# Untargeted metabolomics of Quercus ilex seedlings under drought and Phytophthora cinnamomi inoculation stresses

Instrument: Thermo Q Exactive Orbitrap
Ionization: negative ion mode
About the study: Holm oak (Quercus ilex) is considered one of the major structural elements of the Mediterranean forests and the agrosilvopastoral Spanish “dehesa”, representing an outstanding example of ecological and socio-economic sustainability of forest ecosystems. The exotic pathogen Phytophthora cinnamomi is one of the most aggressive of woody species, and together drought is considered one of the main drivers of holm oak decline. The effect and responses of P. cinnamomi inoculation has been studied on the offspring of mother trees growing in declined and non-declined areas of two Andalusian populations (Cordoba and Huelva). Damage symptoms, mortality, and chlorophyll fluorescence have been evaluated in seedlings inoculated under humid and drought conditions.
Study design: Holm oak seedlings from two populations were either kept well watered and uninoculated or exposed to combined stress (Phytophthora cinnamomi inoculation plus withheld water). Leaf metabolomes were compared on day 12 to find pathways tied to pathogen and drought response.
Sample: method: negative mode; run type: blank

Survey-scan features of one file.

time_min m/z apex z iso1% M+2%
0.59 443.8119 3.4e5 - - -
0.59 278.8550 1.7e5 - - -
0.59 532.8410 1.6e5 - - -
0.60 247.8483 1.6e5 - - -
0.61 89.0243 1.1e6 - - -
0.61 109.0294 9.6e5 1 9 -
0.61 367.8163 2.4e5 - - -
0.61 413.8219 1.8e5 - - -
0.61 294.8710 1.6e5 - - -
0.62 291.8744 1.4e6 - - -
0.62 315.8449 7.8e5 - - -
0.62 345.8345 4.6e5 - - -
0.62 343.8456 2.9e5 - - -
0.62 391.8406 2.8e5 - - -
0.62 410.7910 1.8e5 - - -
0.62 227.9127 1.8e5 - - -
0.62 153.0192 2.3e6 - - -
0.62 125.0242 2.3e6 - - -
0.62 247.8577 1.4e6 - - -
0.62 293.8635 1.0e6 - - -
0.62 98.9737 7.9e5 - - -
0.62 213.8970 5.1e5 - - -
0.62 441.8227 2.6e5 - - -
0.63 389.8512 4.1e5 - - -
0.63 199.9359 2.5e5 - - -
0.64 75.0087 6.0e5 - - -
0.64 358.8192 3.4e5 - - -
0.65 112.4187 9.2e5 - - -
0.65 101.0243 6.9e5 - - -
0.65 113.5543 3.7e5 - - -
0.65 112.4041 2.5e5 - - -
0.65 266.9237 2.1e5 - - -
0.66 248.9602 3.2e6 1 5 -
0.66 236.9298 3.9e5 - - -
0.66 197.9400 3.7e5 - - -
0.66 158.9908 3.4e5 - - -
0.66 113.5704 2.7e5 - - -
0.67 208.9831 3.0e5 - - -
0.67 157.0116 2.2e5 - - -
0.67 210.9624 2.7e6 1 2 -
0.67 113.5564 9.1e5 - - -
0.67 96.9661 4.0e5 - - -
0.67 152.9781 1.7e5 - - -
0.68 75.0087 6.5e5 - - -
0.68 228.9825 1.9e5 - - -
0.68 113.0243 7.3e5 - - -
0.68 275.9183 4.5e5 - - -
0.69 112.9451 3.0e5 - - -
0.70 112.9897 2.4e6 - - -
0.70 118.9265 4.8e5 - - -
0.70 112.4190 8.2e5 - - -
0.70 191.0509 2.0e5 - - -
0.70 309.8709 1.9e5 - - -
0.70 113.9850 1.9e5 - - -
0.70 291.8670 1.8e5 - - -
0.70 97.4237 1.7e5 - - -
0.70 96.5185 1.7e5 - - -
0.71 89.0244 2.3e6 - - -
0.71 112.4197 6.4e5 - - -
0.72 122.0244 1.5e5 - - -
0.72 100.9335 3.0e6 - - -
0.73 118.9265 5.0e5 - - -
0.73 98.9737 7.0e5 - - -
0.75 118.9266 5.0e5 - - -
0.75 242.8928 1.6e5 - - -
0.76 100.9335 2.9e6 - - -
0.76 200.9331 2.8e5 - - -
0.76 125.0242 2.6e6 - - -
0.76 113.5568 7.7e5 - - -
0.76 97.4232 1.6e5 - - -
0.77 113.0249 5.5e5 - - -
0.77 99.0088 2.3e5 - - -
0.78 75.0087 6.8e5 - - -
0.79 98.9737 6.7e5 - - -
0.79 112.9813 2.1e6 - - -
0.79 96.9663 4.7e5 - - -
0.79 113.5580 3.3e5 - - -
0.81 100.9335 2.9e6 - - -
0.82 113.0249 4.9e5 - - -
0.83 117.9286 2.2e6 - - -
0.83 89.0243 8.7e5 - - -
0.84 125.0242 2.2e6 - - -
0.85 101.0243 7.1e5 - - -
0.85 203.9060 1.7e5 - - -
0.85 118.9266 5.5e5 - - -
0.86 112.9897 1.6e6 - - -
0.86 117.9286 2.1e6 - - -
0.87 100.9335 3.0e6 - - -
0.87 144.9233 1.2e6 - - -
0.88 118.9266 5.4e5 - - -
0.88 238.9127 2.2e5 - - -
0.88 335.8908 2.8e5 - - -
0.90 75.0087 6.3e5 - - -
0.90 112.4190 6.2e5 - - -
0.90 96.5190 1.8e5 - - -
0.91 117.9286 2.0e6 - - -
0.91 89.0243 1.1e6 - - -
0.94 118.9266 5.3e5 - - -
0.95 75.0087 6.1e5 - - -
0.96 117.9286 2.1e6 - - -
0.96 144.9233 1.4e6 - - -
0.97 113.5563 5.2e5 - - -
0.99 113.5553 4.4e5 - - -
1.00 117.9285 2.1e6 - - -
1.00 100.9335 3.1e6 - - -
1.00 98.9737 7.1e5 - - -
1.00 113.5570 4.6e5 - - -
1.02 204.9021 1.5e6 - - -
1.02 134.8949 1.3e6 - - -
1.02 75.0087 5.9e5 - - -
1.03 163.9412 2.6e5 - - -
1.03 113.5557 6.1e5 - - -
1.05 117.9285 2.1e6 - - -
1.05 196.9408 3.9e5 - - -
1.06 109.0294 9.9e5 - - -
1.06 98.9737 7.1e5 - - -
1.06 194.9372 3.5e5 - - -
1.06 99.9255 2.6e5 - - -
1.06 463.8046 1.6e5 - - -
1.06 112.4193 6.0e5 - - -
1.06 118.9266 5.7e5 - - -
1.07 75.0087 6.5e5 - - -
1.07 97.4232 1.6e5 - - -
1.08 113.5580 3.4e5 - - -
1.09 113.5563 6.1e5 - - -
1.10 98.9737 8.0e5 - - -
1.10 144.9233 1.3e6 - - -
1.11 117.9286 2.2e6 - - -
1.12 112.4212 1.7e5 - - -
1.13 89.0243 9.6e5 - - -
1.13 256.8736 2.4e5 - - -
1.13 134.8945 1.4e6 - - -
1.13 118.9266 5.6e5 - - -
1.13 231.8631 3.6e5 - - -
1.15 144.9233 1.3e6 - - -
1.17 89.0243 1.0e6 - - -
1.17 365.8277 1.7e5 - - -
1.18 153.0192 2.5e6 - - -
1.18 137.0242 1.0e6 - - -
1.18 75.0087 6.5e5 - - -
1.20 117.9286 2.2e6 - - -
1.20 96.5188 2.0e5 - - -
1.20 205.9019 1.6e5 - - -
1.21 245.8687 1.9e5 - - -
1.21 112.9963 1.7e5 - - -
1.22 89.0243 9.2e5 - - -
1.23 118.9266 5.9e5 - - -
1.23 99.9255 2.7e5 - - -
1.23 75.0086 6.6e5 - - -
1.24 113.5551 4.5e5 - - -
1.25 144.9233 1.3e6 - - -
1.25 112.4184 6.4e5 - - -
1.27 113.5564 7.5e5 - - -
1.27 112.4191 5.9e5 - - -
1.27 97.4233 1.9e5 - - -
1.28 125.0242 2.2e6 - - -
1.28 89.0243 1.0e6 - - -
1.29 117.9285 2.0e6 - - -
1.30 125.0242 2.6e6 - - -
1.30 98.9737 6.7e5 - - -
1.31 284.8685 2.1e5 - - -
1.31 118.9266 5.9e5 - - -
1.32 117.9286 2.1e6 - - -
1.32 100.9335 3.1e6 - - -
1.32 112.9894 1.7e6 - - -
1.32 98.9737 7.0e5 - - -
1.34 125.0242 2.8e6 - - -
1.34 109.0293 9.7e5 - - -
1.34 113.5560 6.6e5 - - -
1.34 75.0087 6.5e5 - - -
1.34 99.9255 2.6e5 - - -
1.34 273.8639 1.9e5 - - -
1.37 134.8949 1.1e6 - - -
1.39 125.0242 2.3e6 - - -
1.39 118.9266 5.3e5 - - -
1.39 117.9285 2.1e6 - - -
1.39 109.0293 8.4e5 - - -
1.40 151.0399 2.2e6 - - -
1.40 101.0243 6.8e5 - - -
1.41 112.4193 6.5e5 - - -
1.41 113.5564 5.8e5 - - -
1.41 96.5188 1.7e5 - - -
1.42 75.0087 6.8e5 - - -
1.43 118.9266 6.0e5 - - -
1.44 144.9233 1.4e6 - - -
1.44 97.4238 1.6e5 - - -
1.45 112.9896 1.7e6 - - -
1.45 113.0250 6.1e5 - - -
1.45 117.9286 2.0e6 - - -
1.45 75.0087 6.2e5 - - -
1.46 98.9737 6.3e5 - - -
1.46 118.9266 5.1e5 - - -
1.49 144.9233 1.3e6 - - -
1.49 101.0243 5.7e5 - - -
1.51 118.9266 5.3e5 - - -
1.51 99.9256 3.3e5 - - -
1.51 109.0294 9.0e5 - - -
1.51 75.0087 6.2e5 - - -
1.51 112.4187 6.0e5 - - -
1.52 97.4235 1.7e5 - - -
